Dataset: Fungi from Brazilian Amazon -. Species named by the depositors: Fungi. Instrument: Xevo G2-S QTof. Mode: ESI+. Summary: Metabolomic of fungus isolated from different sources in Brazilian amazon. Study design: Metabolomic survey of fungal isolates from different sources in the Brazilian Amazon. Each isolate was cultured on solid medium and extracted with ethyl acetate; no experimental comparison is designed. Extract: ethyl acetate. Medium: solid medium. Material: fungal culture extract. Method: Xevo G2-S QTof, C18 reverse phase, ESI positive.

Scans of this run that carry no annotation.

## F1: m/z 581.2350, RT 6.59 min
355.1526		18
300.0924		8
299.0893		35
278.1458		19
277.1424		100
260.1358		13
259.1318		84
237.1112		14
203.0690		19
181.0487		14

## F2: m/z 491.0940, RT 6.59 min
455.0742		54
449.0829		82
443.0705		51
431.0744		73
415.0791		88
403.0749		100
401.0633		49
385.0674		74
269.0779		41
245.0429		39

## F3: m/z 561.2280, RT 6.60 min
546.2177		22
545.2206		32
543.2037		59
525.1917		22
506.1535		35
505.1523		100
259.1339		28
111.0200		59
110.0204		48
102.0336		52

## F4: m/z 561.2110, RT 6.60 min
544.2125		16
543.2100		41
526.2029		21
525.1979		46
507.1612		11
506.1598		33
505.1566		100
487.1458		10
353.1436		7
259.1365		22

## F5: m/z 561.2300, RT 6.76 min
506.1653		50
505.1589		100
473.1302		51
353.1445		60
267.0711		41
203.0746		83
191.0745		44
161.0631		67
149.0617		48
123.0453		46

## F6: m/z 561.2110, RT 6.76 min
545.2302		46
544.2180		13
543.2225		18
543.2004		18
525.2004		12
506.1621		32
505.1606		100
277.1493		13
259.1384		36
209.0850		35

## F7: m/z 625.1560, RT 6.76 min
607.1558		100
579.1604		34
575.1300		60
566.1461		33
565.1439		78
564.1685		37
563.1680		78
561.2189		28
548.1402		24
547.1356		88

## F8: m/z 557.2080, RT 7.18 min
493.1856		100
475.1763		35
465.1917		31
447.1796		82
429.1702		67
419.1848		44
401.1763		36
373.1828		32
292.1115		34
282.1256		31

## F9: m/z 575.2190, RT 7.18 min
501.1198		42
297.0745		43
281.1166		47
269.0804		50
255.0662		49
227.0699		68
203.0715		100
161.0599		57
151.0385		43
135.0437		43

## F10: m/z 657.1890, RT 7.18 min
657.1851		100
641.1809		2
640.1765		6
639.1725		10
618.1910		1
617.1826		2
607.1450		1
599.1765		1
597.1638		3
579.1529		1

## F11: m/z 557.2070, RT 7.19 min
267.0658		86
227.0719		100
205.0877		81
203.0702		92
199.0754		85
171.0804		78
159.0806		98
143.0856		92
135.0436		93
123.0430		87

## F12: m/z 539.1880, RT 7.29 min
539.1807		13
521.2104		11
521.1730		8
495.1855		8
494.1856		35
493.1818		100
475.1712		19
448.1790		8
447.1760		11
141.0893		11

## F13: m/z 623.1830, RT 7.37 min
623.1752		100
592.1500		4
591.1469		13
564.1569		13
563.1544		39
415.1741		4
355.1540		4
299.0909		6
277.1431		15
259.1325		17

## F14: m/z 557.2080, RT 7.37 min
505.1486		56
483.1064		60
465.1909		65
447.1817		71
437.1983		57
419.1860		71
393.2040		80
391.1897		85
379.1877		100
151.0365		55

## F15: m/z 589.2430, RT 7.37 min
353.1392		11
325.1488		12
297.0775		20
295.0989		14
269.0822		56
267.0665		33
255.0672		51
191.0726		26
178.0584		11
177.0552		100

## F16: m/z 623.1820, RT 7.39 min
564.1671		36
563.1619		100
545.1562		14
513.1229		16
486.1346		24
485.1283		71
299.0960		19
277.1467		8
259.1354		13
203.0719		15

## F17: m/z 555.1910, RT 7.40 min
269.0810		46
255.0643		84
240.1147		42
225.1286		41
225.0873		47
188.0837		100
187.0732		63
159.0794		80
145.0646		45
105.0694		52

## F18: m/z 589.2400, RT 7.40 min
575.2125		19
574.2098		36
573.2116		100
571.2241		20
571.1992		48
561.1377		13
555.1922		27
552.1873		14
371.1453		15
219.0635		16

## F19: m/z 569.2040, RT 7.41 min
253.1200		27
225.0908		26
202.0988		46
201.0918		37
174.1019		25
173.0953		100
161.0582		26
145.1014		29
133.0643		26
105.0686		46

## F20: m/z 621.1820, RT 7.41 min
605.2611		11
605.2403		17
590.1281		20
589.1284		100
562.2089		24
561.2094		45
561.1376		30
399.2001		12
353.1341		14
105.0677		14

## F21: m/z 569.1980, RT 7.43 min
569.1943		74
553.1895		9
552.1866		36
551.1837		100
505.1784		5

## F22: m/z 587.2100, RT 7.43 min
569.1936		29
561.1312		15
552.1880		35
551.1845		89
533.1730		20
506.1818		36
505.1795		100
325.1383		18
219.0621		54
177.0517		14

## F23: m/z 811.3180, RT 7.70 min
604.2267		5
603.2247		11
544.2059		7
543.2036		21
487.1418		8
327.1128		4
326.1113		26
325.1079		100
307.0981		5
282.0891		5

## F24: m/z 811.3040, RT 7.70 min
811.2966		34
753.2817		12
752.2789		37
751.2758		66
605.2300		10
604.2261		42
603.2234		100
544.2052		5
543.2017		16

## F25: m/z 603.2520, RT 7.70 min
589.1315		5
544.2032		10
543.1992		20
539.1868		8
327.1113		4
326.1095		22
325.1427		7
325.1061		100
196.1405		4
195.1374		28

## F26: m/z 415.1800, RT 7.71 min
299.0895		52
270.0834		20
269.0790		100
255.0996		23
241.0845		88
240.0759		26
225.0897		24
215.0693		33
213.0895		30
163.0376		56

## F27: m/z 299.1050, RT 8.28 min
271.0952		3
270.0827		4
269.0797		17
164.0418		12
163.0383		100

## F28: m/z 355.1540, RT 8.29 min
269.0865		45
253.0552		46
226.0673		28
211.0799		36
198.0723		48
197.0628		24
195.0835		24
163.0425		100
133.0310		87
105.0362		34

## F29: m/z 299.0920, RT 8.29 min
271.1017		5
269.0875		14
164.0460		8
163.0425		100

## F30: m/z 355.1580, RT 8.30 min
269.0842		42
253.0528		49
211.0777		33
198.0707		54
163.0412		100
133.0304		95
111.0213		69
110.0217		52
105.0358		28
102.0346		85

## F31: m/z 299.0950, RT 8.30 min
299.0970		100
269.0873		11
164.0458		4
163.0424		53

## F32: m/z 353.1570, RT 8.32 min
337.1489		16
323.0979		19
299.0959		27
298.0840		19
297.0814		100
295.0655		17
283.0656		38
269.0859		56
267.0697		12
163.0415		56
